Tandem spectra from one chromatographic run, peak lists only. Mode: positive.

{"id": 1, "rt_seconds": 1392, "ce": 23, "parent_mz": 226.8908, "productMz": [63.038,68.878,99.072,111.025,112.086,224.073,226.891], "i": [890,906,692,689,887,702,1000]}

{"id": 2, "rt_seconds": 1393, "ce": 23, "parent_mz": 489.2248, "productMz": [56.985,63.049,202.090,344.052,383.759,418.222,432.728,435.262,489.225], "i": [43,46,98,48,46,49,44,52,1000]}

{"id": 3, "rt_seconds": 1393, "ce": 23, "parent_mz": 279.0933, "productMz": [50.051,58.881,70.646,156.604,166.019,190.554,241.639,279.093], "i": [43,41,43,52,46,46,44,1000]}

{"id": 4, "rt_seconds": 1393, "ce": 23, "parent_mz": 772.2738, "productMz": [95.090,133.171,228.971,296.341,483.313,516.448,629.716,656.538,739.965], "i": [280,234,1000,283,307,285,284,245,310]}

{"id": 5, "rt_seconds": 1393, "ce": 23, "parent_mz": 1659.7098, "productMz": [166.528,185.134,263.885,308.581,555.103,726.023,1124.526,1160.524], "i": [892,761,833,767,989,805,920,1000]}

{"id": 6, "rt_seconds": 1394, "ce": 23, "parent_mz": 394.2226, "productMz": [228.968,250.745,355.792,371.152,384.061], "i": [1000,422,485,439,467]}

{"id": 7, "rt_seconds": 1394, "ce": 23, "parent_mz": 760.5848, "productMz": [80.948,202.089,221.085,228.967,239.097,281.051,282.054,283.050,299.063,300.062,301.059,314.660,355.071,356.071,357.068,359.028,361.026,415.037,416.037,417.035,429.089,430.089,431.087,503.109,504.107,505.107,506.108,760.582], "i": [166,326,236,183,295,333,174,167,1000,257,464,168,365,209,312,449,337,323,271,301,348,223,559,258,250,526,169,211]}

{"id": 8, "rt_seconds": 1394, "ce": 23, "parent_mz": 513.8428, "productMz": [65.034,130.846,186.059,199.170,475.006,508.969], "i": [885,893,916,1000,938,968]}

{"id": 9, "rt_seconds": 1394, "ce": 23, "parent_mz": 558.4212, "productMz": [110.869,202.090,206.067,232.966,388.756,407.006,547.226,555.638], "i": [476,1000,465,493,558,449,508,489]}

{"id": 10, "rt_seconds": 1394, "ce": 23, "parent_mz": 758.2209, "productMz": [103.108,149.045,202.089,221.085,228.964,235.859,238.272,239.095,281.051,295.104,299.062,299.082,300.279,310.091,341.018,355.070,359.029,415.036,429.089,503.108,758.218], "i": [69,97,100,150,60,51,49,150,306,98,1000,69,56,65,104,440,418,414,627,498,100]}

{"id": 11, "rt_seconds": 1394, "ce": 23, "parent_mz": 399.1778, "productMz": [59.988,88.940,128.098,153.031,215.937,399.178], "i": [17,16,21,18,19,1000]}

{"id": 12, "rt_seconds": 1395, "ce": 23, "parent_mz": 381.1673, "productMz": [61.234,72.468,76.730,81.044,90.629,94.587,97.354,109.711,171.377,381.167], "i": [44,42,44,53,50,48,44,45,51,1000]}

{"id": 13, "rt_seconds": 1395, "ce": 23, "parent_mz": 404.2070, "productMz": [53.038,115.919,313.764,397.462], "i": [950,943,1000,887]}

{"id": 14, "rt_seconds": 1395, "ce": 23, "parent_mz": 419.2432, "productMz": [50.483,51.333,72.750,85.811,228.965,240.211], "i": [876,809,788,758,1000,818]}

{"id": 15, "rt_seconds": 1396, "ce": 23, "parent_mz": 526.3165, "productMz": [106.114,157.862,340.682,371.183,397.332,474.701], "i": [803,836,1000,903,867,858]}

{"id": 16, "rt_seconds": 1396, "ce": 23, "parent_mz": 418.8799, "productMz": [51.092,61.907,64.769,67.375,233.797,287.467], "i": [998,988,962,864,1000,977]}

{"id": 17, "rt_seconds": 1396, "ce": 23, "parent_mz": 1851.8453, "productMz": [189.783,190.489,212.909,811.437,814.122,1225.287,1459.448,1730.928], "i": [1000,826,967,948,819,870,981,996]}

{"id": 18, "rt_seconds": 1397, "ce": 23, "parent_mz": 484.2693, "productMz": [57.905,66.939,70.989,194.844,484.275], "i": [343,325,380,326,1000]}

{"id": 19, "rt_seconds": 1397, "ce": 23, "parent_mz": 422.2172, "productMz": [93.958,138.176,149.035,154.897,202.089,228.972,244.216,331.065,379.328], "i": [472,508,534,488,1000,667,560,623,548]}

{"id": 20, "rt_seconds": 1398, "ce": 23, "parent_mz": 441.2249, "productMz": [146.030,171.856,202.077,228.960,228.972,441.224], "i": [27,28,132,51,47,1000]}

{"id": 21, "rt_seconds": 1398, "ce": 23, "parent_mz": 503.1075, "productMz": [54.984,106.854,167.022,202.078,281.051,299.061,359.029,415.038,503.106], "i": [166,183,152,1000,284,455,223,455,219]}

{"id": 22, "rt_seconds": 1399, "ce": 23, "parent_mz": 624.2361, "productMz": [86.112,88.975,88.978,202.077,228.971,344.894,539.334], "i": [253,195,241,1000,285,209,221]}

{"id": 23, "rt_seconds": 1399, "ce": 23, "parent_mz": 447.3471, "productMz": [51.037,61.071,77.959,92.111,202.078,228.963,260.039,346.411,424.819,429.147], "i": [140,152,154,131,1000,781,142,158,141,247]}

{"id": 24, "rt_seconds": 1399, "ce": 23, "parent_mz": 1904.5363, "productMz": [167.674,188.251,202.078,498.933,870.840,1251.551], "i": [216,211,1000,190,234,232]}

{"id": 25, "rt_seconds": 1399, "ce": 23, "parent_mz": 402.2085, "productMz": [50.487,73.426,77.777,92.689,103.668,116.026,151.745,202.078,228.972,265.339], "i": [140,153,137,137,151,137,150,1000,205,152]}

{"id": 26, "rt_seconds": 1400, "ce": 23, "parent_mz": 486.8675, "productMz": [202.078,255.090,309.700,322.922,332.375], "i": [1000,194,242,194,182]}

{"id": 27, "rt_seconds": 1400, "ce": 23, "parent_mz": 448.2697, "productMz": [76.996,77.972,99.964,100.065,202.078,203.083,357.437,384.147], "i": [163,166,165,181,1000,205,200,182]}

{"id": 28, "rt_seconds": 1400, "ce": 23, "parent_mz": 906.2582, "productMz": [189.850,243.185,355.069,375.860,429.088,464.860,538.008,606.789,817.890], "i": [382,387,1000,376,816,400,424,401,423]}

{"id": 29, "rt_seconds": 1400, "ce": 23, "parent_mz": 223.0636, "productMz": [56.774,109.548,112.791,138.219,223.063], "i": [337,357,299,287,1000]}

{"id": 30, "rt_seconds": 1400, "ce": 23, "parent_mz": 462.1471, "productMz": [108.880,132.824,146.869,217.055,221.006,328.700,375.457], "i": [787,852,909,829,841,948,1000]}

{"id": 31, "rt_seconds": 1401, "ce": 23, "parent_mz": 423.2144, "productMz": [51.668,52.384,63.686,67.373,70.648,73.535,107.431,110.192,115.261,126.957,150.807,188.433,227.305,283.610,373.898], "i": [902,806,919,951,792,815,889,936,918,946,906,967,1000,854,847]}

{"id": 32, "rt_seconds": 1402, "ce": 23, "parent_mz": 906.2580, "productMz": [130.907,164.970,186.171,212.003,363.040,430.090,692.263,758.199], "i": [1000,758,927,801,790,884,785,841]}

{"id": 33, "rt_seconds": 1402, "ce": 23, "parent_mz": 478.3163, "productMz": [122.137,130.075,228.966,282.215,282.235,337.118,420.088,464.676], "i": [795,830,1000,753,687,765,876,794]}

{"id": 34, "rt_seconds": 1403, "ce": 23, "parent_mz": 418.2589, "productMz": [96.002,111.137,185.801,198.115,228.971,272.990,393.993], "i": [923,844,848,975,948,869,1000]}

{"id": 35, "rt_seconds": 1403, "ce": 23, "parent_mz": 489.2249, "productMz": [137.985,158.885,267.034,309.024,392.319,489.225], "i": [53,58,56,48,58,1000]}

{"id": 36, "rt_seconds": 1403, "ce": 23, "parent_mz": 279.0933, "productMz": [115.027,212.750,228.966,279.093], "i": [44,47,43,1000]}

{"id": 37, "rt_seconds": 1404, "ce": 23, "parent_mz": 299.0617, "productMz": [63.890,70.089,120.877,202.089,208.764,209.777,225.128], "i": [520,428,469,1000,486,411,663]}

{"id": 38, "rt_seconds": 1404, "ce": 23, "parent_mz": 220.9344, "productMz": [89.932,90.977,95.093], "i": [130,1000,141]}

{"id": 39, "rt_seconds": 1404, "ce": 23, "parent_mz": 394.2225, "productMz": [59.950,167.113,234.163,343.969], "i": [919,1000,964,984]}

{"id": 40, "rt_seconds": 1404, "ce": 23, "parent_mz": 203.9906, "productMz": [47.747,71.810,85.520,92.219,134.400,203.991], "i": [141,141,151,158,147,1000]}

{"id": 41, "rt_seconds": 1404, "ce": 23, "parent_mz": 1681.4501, "productMz": [170.868,203.240,228.964,278.753,315.515,392.872,833.525,1037.035,1119.474], "i": [484,447,1000,409,477,397,422,414,472]}

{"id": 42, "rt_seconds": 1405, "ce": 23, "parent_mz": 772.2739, "productMz": [80.948,313.852,324.788,362.287,540.206,679.354,691.560], "i": [785,586,714,665,1000,602,619]}

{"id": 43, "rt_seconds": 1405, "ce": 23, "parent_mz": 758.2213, "productMz": [80.948,81.886,135.882,149.045,180.799,202.089,221.085,225.043,239.095,281.051,299.062,341.018,355.070,359.028,369.122,415.037,417.789,429.089,503.107,588.314], "i": [114,60,58,120,59,101,221,111,161,402,1000,141,459,360,78,522,57,542,629,62]}

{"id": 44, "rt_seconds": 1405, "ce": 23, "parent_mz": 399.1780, "productMz": [138.890,148.184,199.242,228.962,263.737,331.075,399.177], "i": [20,20,21,21,23,21,1000]}

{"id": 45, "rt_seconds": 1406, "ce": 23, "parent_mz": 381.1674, "productMz": [62.054,193.062,228.964,239.164,263.770,313.879,381.167], "i": [55,52,50,58,54,49,1000]}

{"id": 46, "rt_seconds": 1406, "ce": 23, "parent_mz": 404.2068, "productMz": [70.070,144.999,189.211,202.090,277.272,278.795,278.982,279.043], "i": [491,462,485,1000,454,466,490,463]}

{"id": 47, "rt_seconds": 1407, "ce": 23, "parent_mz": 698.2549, "productMz": [79.002,82.882,117.860,127.873,132.160,163.814,228.964,228.977,239.095,295.103,339.868,369.121,554.194,560.527], "i": [579,627,545,600,593,566,794,551,726,1000,668,794,638,696]}

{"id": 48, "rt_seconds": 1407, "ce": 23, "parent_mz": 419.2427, "productMz": [91.070,228.962,228.976,291.878,414.443], "i": [293,1000,484,231,284]}

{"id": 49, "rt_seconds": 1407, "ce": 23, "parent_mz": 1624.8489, "productMz": [175.207,249.523,261.406,267.985,271.031,299.637,325.526,401.702,585.056,609.817,624.314,630.505,710.141,769.056,843.704,1363.302,1539.360], "i": [805,795,731,775,823,1000,889,902,828,903,995,796,833,898,921,953,861]}

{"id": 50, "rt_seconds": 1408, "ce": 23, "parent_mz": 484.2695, "productMz": [53.991,114.872,174.187,484.276], "i": [323,404,352,1000]}

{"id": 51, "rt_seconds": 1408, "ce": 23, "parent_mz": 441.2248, "productMz": [71.898,181.084,228.966,441.224], "i": [35,39,72,1000]}

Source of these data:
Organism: Homo sapiens
Mass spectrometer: Thermo Orbitrap Exploris 240
Preparation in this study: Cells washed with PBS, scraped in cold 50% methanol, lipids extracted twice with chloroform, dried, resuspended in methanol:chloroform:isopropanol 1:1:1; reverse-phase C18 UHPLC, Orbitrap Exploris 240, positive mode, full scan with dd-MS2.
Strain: HFF-hTERT fibroblasts
Treatment: HCMV infection (TB40/E-GFP)
Time: 48 hours post infection
Material: cultured fibroblast cells
This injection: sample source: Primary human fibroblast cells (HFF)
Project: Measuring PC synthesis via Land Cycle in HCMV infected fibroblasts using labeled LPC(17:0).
